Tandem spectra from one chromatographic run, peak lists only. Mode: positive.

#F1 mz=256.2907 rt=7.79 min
110.0988 <79.66>;
113.1307 <74.57>;
128.0187 <59.31>;
133.0802 <66.12>;
168.0001 <61.03>;
190.0485 <93.19>;
195.0274 <81.38>;
195.8120 <83.02>;
203.8833 <100.00>;
231.1070 <71.20>;
239.1452 <61.03>

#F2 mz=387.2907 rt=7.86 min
135.0786 <15.77>;
217.1183 <45.00>;
218.1265 <21.92>;
257.1490 <12.12>;
258.1570 <100.00>;
259.1616 <39.43>;
273.1863 <13.27>;
275.1599 <23.46>;
283.2020 <12.89>;
299.1626 <65.19>;
300.1649 <18.27>;
301.1740 <13.27>;
385.2356 <20.00>;
385.2851 <13.07>

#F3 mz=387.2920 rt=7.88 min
217.1196 <24.80>;
218.1271 <13.16>;
257.1514 <11.65>;
258.1586 <67.14>;
259.1591 <15.82>;
261.1428 <7.01>;
275.1626 <7.48>;
299.1607 <100.00>;
300.1635 <16.48>;
329.2489 <7.10>;
369.2420 <13.73>;
370.2449 <8.05>;
385.2353 <6.54>;
385.2881 <9.75>

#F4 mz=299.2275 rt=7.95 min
94.0749 <74.55>;
113.0903 <83.64>;
135.1141 <87.27>;
149.1277 <81.82>;
151.1493 <76.36>;
152.1467 <83.64>;
168.1315 <85.45>;
169.1575 <90.91>;
214.9149 <89.09>;
223.0996 <81.82>;
223.1992 <80.00>;
263.9335 <100.00>;
279.1954 <92.73>;
279.2453 <80.00>

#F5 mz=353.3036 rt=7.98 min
109.1049 <35.75>;
132.9974 <33.32>;
153.0195 <37.38>;
170.9952 <35.75>;
173.1306 <34.14>;
178.0780 <34.95>;
209.1157 <34.95>;
214.9179 <35.75>;
233.1353 <34.95>;
242.1362 <35.75>;
249.1420 <75.59>;
313.3304 <40.64>;
331.2224 <35.75>;
351.2458 <100.00>

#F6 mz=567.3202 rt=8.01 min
139.0508 <59.77>;
219.2080 <73.14>;
312.2349 <75.25>;
315.1678 <68.00>;
377.2276 <61.85>;
450.2390 <66.98>;
451.2502 <58.76>;
465.2378 <66.98>;
466.2344 <64.91>;
476.2511 <63.89>;
523.2683 <82.42>;
535.2509 <59.77>;
549.2563 <78.34>;
550.2546 <100.00>

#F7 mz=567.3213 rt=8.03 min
331.2033 <52.64>;
435.1701 <44.75>;
435.2183 <75.43>;
445.1323 <57.03>;
452.2178 <42.11>;
476.2144 <50.89>;
490.2301 <52.64>;
495.2778 <53.53>;
523.2768 <75.43>;
525.3743 <42.11>;
538.2427 <73.71>;
539.2587 <100.00>;
548.3322 <43.86>;
549.2578 <90.38>

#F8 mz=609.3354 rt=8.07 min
420.2303 <52.61>;
451.2965 <45.16>;
475.2154 <46.30>;
504.2495 <56.04>;
515.2360 <60.01>;
521.2170 <59.46>;
521.2553 <57.18>;
522.2593 <44.59>;
531.2397 <85.15>;
549.2508 <55.44>;
550.2562 <100.00>;
559.2319 <88.03>;
560.2427 <57.18>;
578.2524 <66.32>

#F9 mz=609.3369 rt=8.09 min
461.2040 <18.56>;
476.2185 <34.56>;
477.2296 <21.58>;
485.2271 <29.43>;
503.2435 <30.94>;
504.2442 <19.62>;
531.2358 <66.25>;
549.2521 <29.58>;
550.2563 <100.00>;
559.2328 <74.26>;
560.2350 <19.76>;
577.2460 <20.37>;
591.2540 <43.00>;
592.2592 <40.58>

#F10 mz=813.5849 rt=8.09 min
243.0866 <43.47>;
315.0992 <42.25>;
357.1555 <90.69>;
379.1655 <63.38>;
397.1435 <100.00>;
398.1533 <45.34>;
415.1582 <41.00>;
469.1663 <75.19>;
470.1707 <88.86>;
511.2141 <68.33>;
529.2248 <78.30>;
600.3055 <47.22>;
665.3486 <52.83>;
683.3557 <77.06>

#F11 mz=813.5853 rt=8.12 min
226.9471 <28.16>;
315.1017 <34.30>;
357.1500 <26.72>;
397.1464 <28.53>;
469.1667 <100.00>;
512.2164 <26.35>;
529.2253 <51.99>;
541.2233 <30.69>;
551.2486 <28.16>;
599.3047 <33.22>;
600.3058 <29.61>;
625.3585 <25.64>;
665.3642 <25.64>;
683.3611 <46.59>

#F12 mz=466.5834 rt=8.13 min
147.0453 <93.52>;
170.9200 <90.31>;
212.2424 <70.99>;
218.1925 <75.78>;
242.2759 <69.35>;
248.1377 <67.72>;
278.8768 <66.14>;
323.1864 <82.25>;
333.1729 <100.00>;
362.9170 <69.35>;
371.1525 <83.89>;
374.1992 <72.56>;
424.3075 <67.72>;
430.3386 <70.99>

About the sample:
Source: Cyanobacteria
MS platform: maXis
Preparation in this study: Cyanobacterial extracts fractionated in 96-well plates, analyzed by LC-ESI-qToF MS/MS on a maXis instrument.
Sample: method: LC-ESI-qToF MS/MS, maXis
Title: Cyanobacteria
